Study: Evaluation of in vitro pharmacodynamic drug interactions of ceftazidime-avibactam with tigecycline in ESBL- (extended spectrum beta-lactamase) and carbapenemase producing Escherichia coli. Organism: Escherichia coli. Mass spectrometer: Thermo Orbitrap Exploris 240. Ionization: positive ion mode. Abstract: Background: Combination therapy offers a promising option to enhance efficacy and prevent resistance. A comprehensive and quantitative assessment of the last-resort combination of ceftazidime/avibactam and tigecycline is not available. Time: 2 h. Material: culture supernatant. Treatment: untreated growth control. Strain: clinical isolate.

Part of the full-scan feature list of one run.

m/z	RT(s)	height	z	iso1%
200.114	410	2.6e6	-	-
275.207	410	2.5e6	-	-
330.202	410	2.4e6	1	22
376.190	410	1.3e6	-	-
70.057	410	7.3e5	-	-
211.105	410	6.5e5	-	-
440.214	410	5.5e5	-	-
274.176	410	5.2e6	1	13
296.158	410	1.2e6	-	-
199.144	410	1.0e6	-	-
483.242	410	7.3e5	-	-
587.224	410	6.4e5	-	-
568.308	410	6.2e5	-	-
144.102	410	6.2e5	-	-
472.161	410	6.0e5	-	-
651.370	410	5.1e5	-	-
381.153	411	1.2e6	-	-
555.313	411	9.7e5	-	-
570.324	411	7.8e5	-	-
339.166	411	6.7e5	-	-
286.212	412	3.5e6	-	-
365.179	412	2.6e6	-	-
182.081	412	1.1e6	-	-
412.190	412	9.1e5	-	-
74.078	412	8.9e5	-	-
417.234	412	8.8e5	-	-
70.073	412	8.4e5	-	-
398.168	413	4.6e6	1	21
68.049	413	8.4e5	-	-
746.428	413	7.5e5	-	-
724.384	413	6.8e5	-	-
757.373	413	6.2e5	-	-
446.189	413	6.0e5	-	-
318.144	414	5.7e6	1	17
640.354	414	5.6e6	1	38
741.399	414	5.3e6	1	37
213.160	414	4.1e6	-	-
702.402	414	3.7e6	1	50
572.328	414	3.6e6	1	24
185.165	414	2.2e6	-	-
475.276	414	1.8e6	1	26
228.416	414	1.3e6	-	-
247.129	414	9.2e5	-	-
677.349	414	9.2e5	-	-
148.060	414	8.6e5	-	-
517.297	414	8.3e5	-	-
645.417	414	7.9e5	-	-
361.209	414	7.6e5	-	-
116.054	415	4.2e6	-	-
143.118	415	2.7e6	-	-
312.166	415	8.9e5	-	-
71.062	415	8.4e5	-	-
717.402	416	5.9e6	1	29
116.075	416	4.0e6	-	-
458.192	416	3.2e6	1	25
739.384	416	1.5e6	-	-
116.074	417	5.0e6	-	-
396.153	417	1.5e6	-	-
700.386	417	1.3e6	1	48
515.282	417	9.0e5	-	-
359.194	417	7.8e5	-	-
400.255	417	6.1e5	-	-
380.179	418	5.7e6	1	17
715.386	418	5.4e6	1	36
346.197	418	3.2e6	1	16
570.312	418	2.1e6	1	29
744.412	418	1.7e6	1	28
271.129	418	1.1e6	-	-
399.235	418	9.3e5	-	-
737.367	418	8.5e5	-	-
412.218	418	6.3e5	-	-
272.160	419	6.7e6	1	13
195.087	419	1.7e6	-	-
409.205	419	1.5e6	1	19
503.270	419	9.1e5	-	-
425.179	419	5.8e5	-	-
71.068	421	4.2e6	-	-
275.124	421	2.1e6	-	-
366.177	421	1.9e6	1	18
240.134	421	1.6e6	-	-
442.197	421	1.6e6	1	24
451.218	421	1.1e6	-	-
513.237	421	1.1e6	1	24
469.204	421	5.6e5	-	-
116.074	422	2.5e6	-	-
304.300	422	1.4e6	-	-
394.197	422	5.2e5	-	-
237.087	422	6.7e6	1	12
495.244	422	2.6e6	1	23
279.137	423	6.8e6	1	14
400.219	423	1.7e6	1	17
177.102	423	6.6e5	-	-
347.171	423	5.3e5	-	-
187.108	424	3.6e6	1	10
281.160	424	2.7e6	-	-
509.260	424	1.2e6	1	20
491.253	424	1.0e6	1	31
246.145	424	9.5e5	-	-
431.250	424	7.7e5	-	-
146.060	424	7.7e5	-	-
